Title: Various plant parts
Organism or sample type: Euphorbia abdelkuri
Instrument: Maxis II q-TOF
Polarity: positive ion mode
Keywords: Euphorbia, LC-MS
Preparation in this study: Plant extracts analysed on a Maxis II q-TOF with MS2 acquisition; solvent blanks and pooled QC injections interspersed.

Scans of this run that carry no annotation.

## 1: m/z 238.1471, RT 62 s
minor: 179.1239, 178.1525, 137.0954, 136.1133, 105.0334, 169.1835, 161.0989, 97.0685 | intermediate: 178.1228 | dominant: 238.1443

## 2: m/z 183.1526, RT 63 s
minor: 157.1445, 85.0658 | intermediate: 183.1490, 72.0797 | dominant: 156.1386

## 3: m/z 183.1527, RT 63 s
minor: 157.1410, 85.0635, 73.0834 | intermediate: 72.0803 | dominant: 156.1382

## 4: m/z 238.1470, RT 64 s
minor: 178.1545, 179.1272, 221.1552, 109.1049, 136.1539, 90.9761, 165.0947, 110.0644 | intermediate: 178.1230 | dominant: 238.1437

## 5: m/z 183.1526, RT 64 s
minor: 157.1421, 137.1334 | intermediate: 72.0803, 183.1492 | dominant: 156.1386

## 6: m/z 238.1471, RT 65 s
minor: 179.1231, 109.0655, 136.1175, 221.1525, 137.0985, 110.8625, 221.1139, 87.0452 | intermediate: 178.1219 | dominant: 238.1441

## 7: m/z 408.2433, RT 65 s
intermediate: 267.1738, 296.1721, 285.1839, 314.1824, 277.1586, 225.1274, 253.1217, 239.1421 | dominant: 295.1694, 313.1799

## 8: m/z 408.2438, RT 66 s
minor: 253.1222 | intermediate: 267.1745, 296.1721, 285.1839, 277.1584, 225.1272, 314.1820, 239.1419 | dominant: 295.1686, 313.1794

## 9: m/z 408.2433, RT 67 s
intermediate: 267.1742, 296.1730, 285.1842, 277.1582, 314.1826, 225.1272, 239.1427, 253.1208 | dominant: 295.1688, 313.1789

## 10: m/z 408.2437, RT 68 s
minor: 253.1225 | intermediate: 267.1743, 296.1718, 285.1844, 277.1584, 225.1279, 314.1820, 239.1423 | dominant: 295.1693, 313.1795

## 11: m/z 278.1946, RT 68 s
minor: 155.0850, 84.0805, 205.1023, 218.1096 | intermediate: 117.0702, 105.0698, 191.0876, 234.1357, 91.0538 | dominant: 233.1317

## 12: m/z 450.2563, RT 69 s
minor: 373.1966, 225.1279 | intermediate: 313.1779, 296.1718, 267.1752, 277.1575, 355.1925, 450.2496, 337.1790 | dominant: 295.1690

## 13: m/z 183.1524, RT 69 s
minor: 157.1438, 137.1324 | intermediate: 72.0805, 183.1489 | dominant: 156.1378

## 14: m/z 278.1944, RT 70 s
minor: 192.0925, 179.0824, 205.1058 | intermediate: 117.0706, 105.0693, 91.0542, 191.0842, 234.1385, 155.0875 | dominant: 233.1326

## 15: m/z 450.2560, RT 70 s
minor: 373.1979, 225.1262, 314.1905 | intermediate: 313.1757, 267.1739, 296.1720, 355.1898, 277.1595, 237.1287 | dominant: 295.1679

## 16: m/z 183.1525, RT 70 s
minor: 157.1412, 85.0639, 137.1316 | intermediate: 183.1495, 72.0804 | dominant: 156.1381

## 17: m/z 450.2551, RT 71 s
minor: 337.1802, 225.1300, 450.2487, 314.1826 | intermediate: 313.1789, 296.1722, 267.1736, 277.1581, 355.1876 | dominant: 295.1686

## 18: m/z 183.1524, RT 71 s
minor: 157.1407, 137.1308, 85.0635, 165.1266 | intermediate: 72.0808, 183.1493 | dominant: 156.1383

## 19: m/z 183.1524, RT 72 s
minor: 157.1452, 85.0636, 137.1335 | intermediate: 72.0805, 183.1493 | dominant: 156.1384

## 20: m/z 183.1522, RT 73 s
minor: 157.1415, 85.0647, 137.1323 | intermediate: 183.1495 | dominant: 156.1384, 72.0801

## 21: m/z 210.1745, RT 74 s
intermediate: 165.1341, 82.0619, 153.0931, 117.0877, 133.1048, 119.0545, 193.1194, 110.0937 | dominant: 138.1274, 100.0958

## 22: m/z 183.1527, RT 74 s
minor: 137.1318 | intermediate: 72.0804, 183.1492, 157.1414 | dominant: 156.1381

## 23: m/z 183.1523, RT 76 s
minor: 157.1406, 85.0636, 73.0824, 137.1333 | intermediate: 72.0804, 183.1486 | dominant: 156.1387

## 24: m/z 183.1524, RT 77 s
minor: 157.1429, 137.1339 | intermediate: 183.1493, 72.0805 | dominant: 156.1380

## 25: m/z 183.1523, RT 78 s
minor: 157.1421, 137.1324, 165.1292 | intermediate: 183.1491, 72.0802 | dominant: 156.1387

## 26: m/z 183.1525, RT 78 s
minor: 157.1419, 85.0646, 137.1311 | intermediate: 183.1491, 72.0798 | dominant: 156.1382

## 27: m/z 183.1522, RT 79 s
minor: 157.1425, 137.1315, 73.0870, 85.0652 | intermediate: 183.1494, 72.0800 | dominant: 156.1381

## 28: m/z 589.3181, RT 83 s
intermediate: 283.1749, 255.1422, 313.1791, 197.0934, 265.1599, 389.1909, 295.1692 | dominant: 449.2120, 293.1517, 511.2236

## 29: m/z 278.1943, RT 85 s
minor: 117.0694, 105.0695, 234.1351, 191.0862, 91.0529, 155.0861, 149.0235, 84.0818 | intermediate: 233.1307 | dominant: 278.1907

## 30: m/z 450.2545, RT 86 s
minor: 225.1293, 239.1427, 237.1259, 373.2028 | intermediate: 313.1792, 267.1731, 296.1740, 277.1579, 355.1897 | dominant: 295.1692

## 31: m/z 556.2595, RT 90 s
minor: 313.1761, 125.0429, 434.2273, 295.1626, 454.1875, 255.1399, 454.2114 | intermediate: 433.2182, 554.2392 | dominant: 124.0388

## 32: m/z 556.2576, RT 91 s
minor: 313.1792, 295.1684, 125.0434, 311.1622, 434.2233, 454.1842, 285.1806 | intermediate: 554.2388, 433.2221 | dominant: 124.0391

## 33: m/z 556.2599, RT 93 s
minor: 313.1759, 125.0419, 454.1908, 267.1713, 227.1401, 373.1990, 434.2251 | intermediate: 554.2401, 433.2182 | dominant: 124.0391

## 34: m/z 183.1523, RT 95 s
minor: 157.1398, 159.9701, 73.0786, 97.9679, 141.9635, 142.9580 | intermediate: 72.0819, 183.1506 | dominant: 156.1388

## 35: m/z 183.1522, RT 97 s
minor: 141.9584, 85.0638 | intermediate: 183.1496, 72.0803, 157.1440 | dominant: 156.1390

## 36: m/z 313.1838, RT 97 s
intermediate: 207.1169, 163.1147, 197.1367, 121.0634, 225.1236, 147.0787, 215.1467 | dominant: 295.1680, 267.1753, 191.1043

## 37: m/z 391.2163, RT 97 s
intermediate: 167.0339, 313.1789, 267.1710, 121.0992, 161.0959, 189.1275, 285.1866, 149.0956 | dominant: 149.0238, 391.2128

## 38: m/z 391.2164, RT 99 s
intermediate: 167.0335, 331.1912, 267.1759, 285.1827, 313.1801, 121.0991, 161.1307, 135.0809, 93.0697 | dominant: 149.0235

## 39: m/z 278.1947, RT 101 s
minor: 84.0789, 205.0957, 178.0751 | intermediate: 117.0693, 91.0527, 105.0689, 191.0868, 234.1342, 155.0877 | dominant: 233.1319

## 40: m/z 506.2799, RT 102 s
intermediate: 293.1528, 312.1671, 313.1784, 431.2418, 265.1556, 275.1363, 329.1720, 392.2126 | dominant: 311.1634, 391.2087

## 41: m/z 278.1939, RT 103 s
minor: 117.0692, 105.0686, 91.0532, 191.0871, 234.1341, 155.0841, 218.1088, 179.0885 | intermediate: 233.1317 | dominant: 278.1899

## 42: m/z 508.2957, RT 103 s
intermediate: 313.1778, 392.2127, 431.2430, 433.2203, 293.1535, 312.1675, 285.1842, 295.1678 | dominant: 391.2104, 311.1625

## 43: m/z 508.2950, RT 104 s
minor: 433.2212, 265.1587, 295.1686 | intermediate: 311.1625, 392.2115, 313.1800, 431.2375, 293.1531, 312.1674 | dominant: 391.2093

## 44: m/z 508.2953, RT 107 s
minor: 267.1727, 265.1578, 329.1733 | intermediate: 311.1629, 392.2131, 313.1786, 431.2410, 293.1531, 312.1675 | dominant: 391.2096

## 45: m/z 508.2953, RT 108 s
minor: 295.1714, 283.1694, 285.1842 | intermediate: 311.1636, 392.2126, 313.1789, 431.2418, 312.1673, 293.1545 | dominant: 391.2100

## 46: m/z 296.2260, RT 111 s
minor: 168.0765, 108.0542, 167.0994, 185.0803, 267.1752, 150.0595 | intermediate: 107.0494, 223.1311 | dominant: 167.0703, 149.0591

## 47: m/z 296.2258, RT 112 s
minor: 223.1334, 150.0617, 108.0524, 221.1097 | intermediate: 149.0594, 107.0487, 168.0746 | dominant: 167.0711

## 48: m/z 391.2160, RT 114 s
intermediate: 313.1783, 121.1013, 123.0784, 167.0324, 161.0946, 165.0890, 149.0982, 173.0949 | dominant: 149.0236, 391.2107

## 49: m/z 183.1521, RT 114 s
minor: 141.9602, 159.9667, 85.0640, 165.0924, 100.9473, 123.0570 | intermediate: 183.1504, 157.1398 | dominant: 156.1379, 72.0801

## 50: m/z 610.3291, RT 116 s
intermediate: 267.1731, 534.2706, 161.0964, 277.1576, 285.1829, 433.2220, 355.1890 | dominant: 533.2703, 313.1762, 295.1690

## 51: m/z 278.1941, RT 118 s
minor: 105.0686, 191.0869, 234.1336, 91.0533, 205.1024, 149.0227, 84.0805 | intermediate: 233.1321, 117.0714 | dominant: 278.1903

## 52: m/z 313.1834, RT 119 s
minor: 267.1762, 200.1235, 277.1542, 211.1099, 207.1212, 225.1262 | intermediate: 149.0593, 295.1673, 182.1172 | dominant: 313.1793

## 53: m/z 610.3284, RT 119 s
intermediate: 267.1733, 161.0946, 534.2758, 285.1822, 277.1566, 373.2000, 296.1705 | dominant: 533.2693, 295.1675, 313.1813

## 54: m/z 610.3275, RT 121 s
intermediate: 295.1691, 313.1795, 267.1719, 534.2778, 161.0972, 285.1831, 225.1630, 433.2222, 277.1588 | dominant: 533.2708

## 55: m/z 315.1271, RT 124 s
minor: 105.0323, 150.0643, 155.1085, 183.1199, 136.1111, 164.1168, 164.1068 | intermediate: 182.1181, 200.1268 | dominant: 149.0598

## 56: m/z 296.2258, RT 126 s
minor: 223.1343, 150.0652, 168.0724, 296.2238, 166.0991, 166.0887 | intermediate: 107.0474 | dominant: 167.0710, 149.0594

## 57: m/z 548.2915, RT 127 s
intermediate: 353.1725, 265.1576, 283.1677, 371.1833, 157.9998, 294.1559, 312.1664, 275.1430 | dominant: 311.1635, 293.1530

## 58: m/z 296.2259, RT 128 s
minor: 296.2225, 223.1355, 168.0745, 185.0848, 219.1738 | intermediate: 107.0496, 150.0631 | dominant: 167.0708, 149.0598

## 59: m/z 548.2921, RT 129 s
intermediate: 353.1727, 265.1577, 312.1657, 157.9999, 283.1682, 371.1822, 294.1563, 275.1413 | dominant: 311.1635, 293.1530

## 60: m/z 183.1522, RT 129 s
minor: 113.9620, 141.9626, 153.1014, 159.9659, 157.1395, 165.1305, 148.0739 | intermediate: 72.0806 | dominant: 156.1384

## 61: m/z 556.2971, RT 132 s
minor: 132.0525, 124.0385, 295.1684, 391.2107 | intermediate: 521.2487, 331.1884, 313.1782, 522.2531, 554.2396 | dominant: 131.0486

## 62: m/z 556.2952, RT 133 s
minor: 454.1872, 267.1733, 295.1685 | intermediate: 521.2493, 331.1899, 522.2523, 313.1782, 132.0518, 554.2410 | dominant: 131.0488

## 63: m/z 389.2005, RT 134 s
intermediate: 231.1014, 109.0631, 329.1703, 311.1625, 283.1703, 291.1206, 95.0842 | dominant: 389.1960, 149.0235, 331.1887

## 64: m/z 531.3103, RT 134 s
intermediate: 293.1512, 392.2145, 267.1714, 265.1621, 371.1809, 275.1400 | dominant: 391.2095, 311.1626, 295.1671, 313.1785

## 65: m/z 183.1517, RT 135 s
minor: 141.9591, 159.9695, 84.9382, 157.1437, 72.9363, 148.9800, 85.0683, 86.0539 | intermediate: 72.0805 | dominant: 156.1384

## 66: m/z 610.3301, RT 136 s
intermediate: 267.1738, 534.2708, 161.0969, 285.1844, 311.1613, 355.1866, 296.1694 | dominant: 533.2728, 313.1789, 295.1698

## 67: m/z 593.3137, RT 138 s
intermediate: 335.1653 | dominant: 295.1646, 265.1581, 293.1552, 313.1788, 475.2286, 355.1707, 311.1629, 267.1691, 353.1808

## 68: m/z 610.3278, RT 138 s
intermediate: 267.1748, 534.2755, 161.0967, 285.1829, 373.1983, 433.2213, 355.1892 | dominant: 533.2723, 313.1794, 295.1683

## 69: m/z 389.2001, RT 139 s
minor: 161.0973, 229.1579, 203.1438, 227.1428, 267.1741 | intermediate: 313.1786, 149.0244, 295.1698, 332.1937 | dominant: 331.1899

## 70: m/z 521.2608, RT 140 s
minor: 132.0528, 267.1743, 313.1794, 295.1690, 285.1846, 257.1892, 201.1273, 225.1642 | dominant: 131.0500, 521.2530

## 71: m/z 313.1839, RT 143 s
intermediate: 285.1855, 229.1559, 253.1594, 171.1164, 211.1151, 123.0795, 277.1557, 183.1222 | dominant: 295.1698, 267.1728

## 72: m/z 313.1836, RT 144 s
intermediate: 225.1271, 213.1277, 285.1812, 197.1313, 173.0986, 183.1176, 209.1322, 296.1711 | dominant: 295.1696, 267.1712

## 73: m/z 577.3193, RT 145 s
intermediate: 413.1933, 453.1865, 311.1608, 577.3141, 265.1590, 353.1800, 454.2001, 275.1482 | dominant: 88.0752, 131.0486

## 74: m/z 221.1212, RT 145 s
minor: 193.1221, 175.1125, 135.0727, 135.0847, 178.2217, 189.8186 | intermediate: 192.1138 | dominant: 221.1178

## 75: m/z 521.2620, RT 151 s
minor: 267.1746, 132.0529, 313.1799, 295.1694, 285.1839, 257.1898, 201.1276, 225.1637, 249.1644 | dominant: 131.0502

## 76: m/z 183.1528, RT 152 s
minor: 144.8837, 113.9669, 85.0628, 148.9752, 131.9765, 128.9115 | intermediate: 72.0786, 157.1439, 159.9687 | dominant: 156.1396

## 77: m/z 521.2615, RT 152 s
minor: 132.0528, 267.1741, 313.1798, 295.1690, 285.1849, 257.1899, 201.1282, 225.1640 | dominant: 131.0502, 521.2537

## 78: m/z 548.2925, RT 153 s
minor: 353.1731, 247.1486 | intermediate: 293.1533, 312.1673, 265.1590, 275.1384, 371.1849, 283.1691, 294.1566 | dominant: 311.1646

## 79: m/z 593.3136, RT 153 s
dominant: 313.1786, 473.1892, 475.2248, 295.1656, 533.2134, 267.1803, 159.9982, 265.1604, 311.1620, 355.1902

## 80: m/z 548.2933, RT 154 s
minor: 353.1740, 294.1573, 247.1482 | intermediate: 293.1539, 312.1679, 265.1586, 275.1377, 371.1847, 283.1695 | dominant: 311.1653

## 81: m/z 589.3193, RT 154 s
intermediate: 311.1634, 313.1795, 312.1700, 433.2225, 239.1417, 173.0946, 83.0471, 102.0941 | dominant: 158.0002, 589.3112

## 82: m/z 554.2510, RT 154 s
intermediate: 131.0491, 285.1848, 454.1903 | dominant: 453.1873, 475.2311, 313.1784, 295.1693, 393.1661, 267.1743, 476.2338

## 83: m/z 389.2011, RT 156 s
minor: 175.1133, 285.1841, 203.1428, 291.1230, 295.1710 | intermediate: 313.1796, 231.1010, 227.1422, 161.0939 | dominant: 331.1896

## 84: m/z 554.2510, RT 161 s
intermediate: 285.1850, 373.1993, 314.1814 | dominant: 475.2313, 313.1786, 453.1867, 295.1690, 267.1736, 393.1656, 476.2346

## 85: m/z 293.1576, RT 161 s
intermediate: 265.1603, 247.1478, 234.1418, 266.1567 | dominant: 275.1416, 233.1313, 195.1125, 251.1440, 221.1163, 209.0962

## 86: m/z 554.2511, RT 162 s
intermediate: 393.1656, 285.1843, 314.1826, 373.2003 | dominant: 475.2310, 313.1789, 295.1686, 453.1870, 476.2351, 267.1741

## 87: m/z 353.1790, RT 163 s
intermediate: 311.1628, 247.1496, 209.0963, 283.1660, 251.1448, 325.1713, 294.1532, 223.1187 | dominant: 293.1529, 265.1602

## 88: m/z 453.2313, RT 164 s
minor: 451.2070, 294.1564, 105.0335, 311.1699, 453.2338 | intermediate: 354.1781, 293.1520, 393.2059, 83.0497 | dominant: 353.1732

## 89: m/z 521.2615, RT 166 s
minor: 132.0530, 313.1798, 267.1749, 295.1692, 285.1850, 257.1899, 201.1280, 165.0912 | dominant: 131.0504, 521.2546

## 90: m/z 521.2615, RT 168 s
minor: 132.0527, 313.1799, 267.1748, 295.1695, 285.1849, 257.1902, 201.1278, 165.0916 | dominant: 131.0505, 521.2543

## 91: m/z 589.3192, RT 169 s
minor: 275.1447, 433.2212, 434.2207 | intermediate: 293.1557, 311.1625, 265.1614, 145.0983, 159.9948, 285.1862 | dominant: 158.0012

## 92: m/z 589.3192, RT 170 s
minor: 313.1754, 353.1756 | intermediate: 293.1531, 433.2193, 311.1629, 267.1753, 295.1645, 225.1272 | dominant: 589.3132, 157.9994

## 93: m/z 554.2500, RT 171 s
intermediate: 454.1906, 313.1768, 475.2279, 295.1674, 131.0492, 394.1693, 521.2512 | dominant: 453.1862, 393.1657, 554.2424

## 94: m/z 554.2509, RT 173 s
minor: 311.1659, 333.1458, 295.1663, 314.1728 | intermediate: 454.1896, 394.1685, 313.1765 | dominant: 453.1873, 393.1658, 554.2426

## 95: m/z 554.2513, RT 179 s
minor: 311.1634 | intermediate: 454.1891, 394.1707, 312.1669, 313.1702, 314.1733, 333.1450, 295.1641 | dominant: 453.1864, 393.1671

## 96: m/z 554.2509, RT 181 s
minor: 333.1461, 295.1620, 311.1629 | intermediate: 454.1897, 313.1720, 394.1685, 312.1654, 314.1758 | dominant: 453.1873, 393.1664

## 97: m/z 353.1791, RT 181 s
intermediate: 105.0706, 311.1631, 275.1447, 223.1102, 209.0938, 171.0834, 159.0791 | dominant: 293.1531, 353.1745, 265.1558

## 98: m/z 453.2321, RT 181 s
minor: 295.1657, 314.1848, 265.1615 | intermediate: 293.1548, 393.2051, 354.1769, 453.2257, 311.1620, 83.0476 | dominant: 353.1745

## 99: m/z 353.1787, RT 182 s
intermediate: 223.1101, 105.0669, 251.1084, 312.2514, 311.1766, 221.0912, 182.1227 | dominant: 353.1739, 293.1509, 265.1572

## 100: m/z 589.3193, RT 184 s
minor: 213.1340, 373.1896, 159.9957, 199.1489, 434.2319 | intermediate: 313.1785, 293.1562, 433.2193, 295.1698 | dominant: 158.0002

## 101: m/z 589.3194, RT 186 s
minor: 265.1628 | intermediate: 311.1628, 159.9988, 313.1789, 295.1693, 267.1789, 293.1537, 227.1403, 111.0795 | dominant: 158.0000

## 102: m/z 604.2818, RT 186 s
intermediate: 161.0965, 527.2224, 476.2361, 285.1825, 277.1581, 314.1844 | dominant: 313.1783, 295.1689, 267.1749, 475.2312

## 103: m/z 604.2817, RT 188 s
intermediate: 285.1850, 355.1878, 527.2272, 161.0968, 277.1562, 476.2307 | dominant: 295.1684, 475.2318, 313.1784, 267.1740

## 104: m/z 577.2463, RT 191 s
intermediate: 517.2180, 454.1908, 394.1700, 455.1992, 333.1454, 313.1786, 105.0340 | dominant: 453.1869, 575.2244, 393.1657

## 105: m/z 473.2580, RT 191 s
minor: 277.1615, 279.1762, 294.1565, 283.1704, 275.1414 | intermediate: 295.1679, 293.1530, 311.1687, 267.1731 | dominant: 313.1801

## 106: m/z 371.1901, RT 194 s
intermediate: 293.1513, 265.1623, 312.1676, 295.1651, 283.1679, 237.1597, 275.1450, 313.1838, 107.0848 | dominant: 311.1623

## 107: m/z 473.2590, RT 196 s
minor: 277.1515, 265.1587, 371.1818, 294.1553 | intermediate: 295.1687, 293.1511, 311.1629, 267.1745, 279.1750 | dominant: 313.1793

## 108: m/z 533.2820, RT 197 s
intermediate: 267.1744, 312.1673, 265.1553, 83.0489, 313.1783, 355.1885 | dominant: 311.1629, 295.1676, 277.1581, 293.1541

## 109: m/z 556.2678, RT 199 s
intermediate: 131.0493, 454.1904, 330.1758, 394.1707, 245.1546, 311.1620, 519.2349 | dominant: 453.1856, 329.1742, 393.1662

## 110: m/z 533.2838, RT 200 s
intermediate: 355.1876, 267.1739, 311.1637, 249.1634, 296.1729, 278.1601, 337.1779, 313.1777 | dominant: 295.1698, 277.1585

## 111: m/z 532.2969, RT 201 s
intermediate: 355.1896, 249.1640, 267.1732, 311.1639, 337.1786, 278.1616, 296.1727, 83.0487 | dominant: 277.1586, 295.1691

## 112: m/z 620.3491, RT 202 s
minor: 517.2164, 89.0797, 265.1575, 518.2188, 577.2374, 353.1739, 371.1810 | intermediate: 311.1642, 293.1517 | dominant: 88.0754

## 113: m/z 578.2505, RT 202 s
intermediate: 518.2203, 455.2032, 105.0334, 395.1822, 313.1774, 433.2218, 295.1695, 293.1524, 456.2040 | dominant: 517.2180

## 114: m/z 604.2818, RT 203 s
intermediate: 527.2224, 285.1846, 355.1911, 373.2001, 161.0956, 476.2350 | dominant: 475.2315, 295.1696, 313.1797, 267.1740

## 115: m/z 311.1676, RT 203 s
intermediate: 311.1642, 294.1759, 265.1550, 295.1798, 223.1146, 237.1177, 209.1297, 283.1673, 171.1166 | dominant: 293.1724

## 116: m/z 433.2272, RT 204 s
intermediate: 285.1869, 373.2001, 331.1924, 267.1764, 295.1707, 173.0985, 149.0964, 161.0940, 227.1437 | dominant: 313.1803

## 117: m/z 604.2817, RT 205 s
intermediate: 476.2352, 285.1871, 161.0960, 373.1988, 355.1900, 527.2238 | dominant: 475.2306, 313.1787, 295.1688, 267.1729

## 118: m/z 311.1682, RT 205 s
minor: 157.1027 | intermediate: 311.1646, 295.1768, 294.1788, 195.1129, 173.0981, 237.1063, 225.1289, 145.1043 | dominant: 293.1705
